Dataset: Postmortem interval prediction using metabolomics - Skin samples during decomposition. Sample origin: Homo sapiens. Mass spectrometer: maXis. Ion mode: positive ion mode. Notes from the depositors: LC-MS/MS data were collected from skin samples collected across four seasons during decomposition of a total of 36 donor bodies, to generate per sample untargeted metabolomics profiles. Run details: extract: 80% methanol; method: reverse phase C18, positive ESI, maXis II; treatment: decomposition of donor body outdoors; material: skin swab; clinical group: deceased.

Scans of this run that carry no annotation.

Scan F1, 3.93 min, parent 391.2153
97.1000 15
175.0934 14
233.0795 14
245.1368 17
355.1994 16
373.2159 100
374.2238 31
389.1635 15
389.2050 19
389.2483 14

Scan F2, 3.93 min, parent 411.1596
172.0787 34
175.1108 32
187.0983 44
211.1470 34
233.1201 35
278.1505 36
292.1158 51
295.1401 33
409.2250 89
409.2623 100

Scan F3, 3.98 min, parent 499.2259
133.0804 16
190.1090 16
234.0829 17
261.1078 100
263.1108 25
311.2198 16
496.1110 16
497.1859 19
497.2314 23
499.2281 18

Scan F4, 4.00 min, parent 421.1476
180.9956 4
191.0557 3
229.1477 3
237.1473 3
256.0903 3
261.1105 5
307.1862 4
419.2011 5
419.2411 10
421.1450 100

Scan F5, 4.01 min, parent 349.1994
121.0656 11
151.1094 12
163.0791 14
179.1010 13
181.1266 12
293.2131 24
294.2335 13
327.1674 12
347.1826 24
349.1957 100

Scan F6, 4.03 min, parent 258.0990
105.0342 85
160.9926 20
163.0736 70
164.0788 83
179.0006 24
197.0041 19
209.0567 17
215.0214 48
240.1261 21
258.0976 100

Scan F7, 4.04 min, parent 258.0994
105.0365 47
160.9846 19
163.0726 100
164.0765 74
191.0595 25
197.0087 27
209.0701 19
215.0223 53
240.1350 34
258.1013 99

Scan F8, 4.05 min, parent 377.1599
105.0344 14
160.9914 11
189.1061 12
195.1304 14
258.0999 100
295.0848 15
313.0701 10
313.0969 24
375.1677 9
375.2021 9

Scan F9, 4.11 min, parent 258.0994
105.0314 25
152.1075 12
160.9915 14
163.0767 25
164.0776 20
170.1157 21
197.0066 19
215.0208 40
240.1937 100
241.1962 18

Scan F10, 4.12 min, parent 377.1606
160.9918 16
178.9985 7
191.0504 7
197.0108 16
197.0835 7
215.0195 12
258.0995 100
277.0562 8
295.0770 27
313.0956 18

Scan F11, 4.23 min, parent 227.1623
95.0891 35
129.0844 31
149.0702 46
167.1506 47
172.1195 42
191.1488 32
197.0003 34
209.1592 100
210.1494 32
227.1654 66

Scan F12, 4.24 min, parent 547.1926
233.0772 11
261.1130 10
309.1987 4
337.1044 100
338.1075 16
545.2663 4

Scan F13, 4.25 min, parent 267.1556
95.0482 3
125.0599 3
151.0338 5
163.0612 7
165.0724 5
175.1458 4
249.1940 6
251.1523 4
251.2030 6
267.1544 100

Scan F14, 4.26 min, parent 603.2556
259.0967 20
260.0819 5
261.1108 34
262.1032 6
287.2311 5
337.1111 8
365.1331 100
366.1350 36
367.1382 6

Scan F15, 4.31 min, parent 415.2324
101.0632 34
130.1237 35
171.1023 27
227.1252 39
230.2131 29
261.1084 100
262.1152 35
302.2306 57
303.2330 29
413.2543 25

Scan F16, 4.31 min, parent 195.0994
79.0427 18
119.0849 15
137.0558 17
150.0923 24
154.9900 13
171.0138 16
195.0957 100

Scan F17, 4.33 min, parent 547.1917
233.0735 13
261.1094 6
337.1003 100
338.0679 5
338.1104 12
545.2216 4
545.3206 5

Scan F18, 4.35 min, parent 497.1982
209.1043 8
233.0753 16
261.1098 100
287.1130 9
317.1100 11
337.1014 20
377.1516 11
437.1745 12
495.2095 9
497.1983 57

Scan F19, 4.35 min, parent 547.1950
233.0790 19
261.0829 4
261.1145 9
262.1125 5
335.1192 5
337.0356 7
337.1028 100
338.1108 33

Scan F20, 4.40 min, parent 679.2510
169.1039 5
337.1037 69
338.1080 8
351.2119 6
363.1614 5
365.1328 100
366.0745 5
366.1317 17
367.1474 4

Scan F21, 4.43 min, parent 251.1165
105.0324 7
105.0712 12
121.1010 7
131.0608 11
136.1211 8
137.0588 8
141.0352 10
146.9948 7
181.0633 9
251.1190 100

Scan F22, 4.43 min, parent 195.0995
83.0868 10
95.0870 10
133.0892 8
149.1283 8
168.1265 8
176.0970 3
177.0643 9
178.1347 11
179.1008 6
195.0985 100

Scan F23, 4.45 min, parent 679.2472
337.1006 56
338.0863 6
338.1054 8
351.2088 10
365.1343 100
366.1340 17

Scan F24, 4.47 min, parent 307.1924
95.0875 52
109.0628 55
121.0152 52
123.0791 53
131.0451 55
149.0558 73
151.1136 63
289.1842 88
305.1426 100
305.1678 75

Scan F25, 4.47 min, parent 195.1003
81.0620 75
82.9976 48
93.0747 45
95.0900 61
97.0678 89
121.1002 100
125.0397 46
133.1003 58
139.0524 64
159.1199 63

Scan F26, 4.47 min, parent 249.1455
101.0885 16
139.0470 12
147.0853 18
157.1241 14
167.0854 10
176.1334 11
177.1411 15
207.1500 13
232.1803 18
249.1469 100

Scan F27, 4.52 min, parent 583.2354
201.1281 11
266.1422 11
267.1460 19
311.2182 12
337.0970 11
343.1473 18
463.1970 36
523.2017 35
581.3846 12
583.2369 100

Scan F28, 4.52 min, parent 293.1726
99.0708 35
111.0818 38
175.0857 33
183.1003 56
184.0736 34
224.1138 36
235.1244 34
275.1742 62
277.2075 100
291.1935 39

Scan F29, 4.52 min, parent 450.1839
151.0723 14
164.0740 14
165.0930 16
206.1166 13
233.0747 13
260.1608 13
333.1013 23
432.2368 13
448.2521 20
450.1803 100

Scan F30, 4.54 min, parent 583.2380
183.1102 6
267.1560 14
337.0813 8
338.1077 7
343.1534 7
403.1699 8
463.1937 10
523.2148 20
581.3419 10
583.2366 100
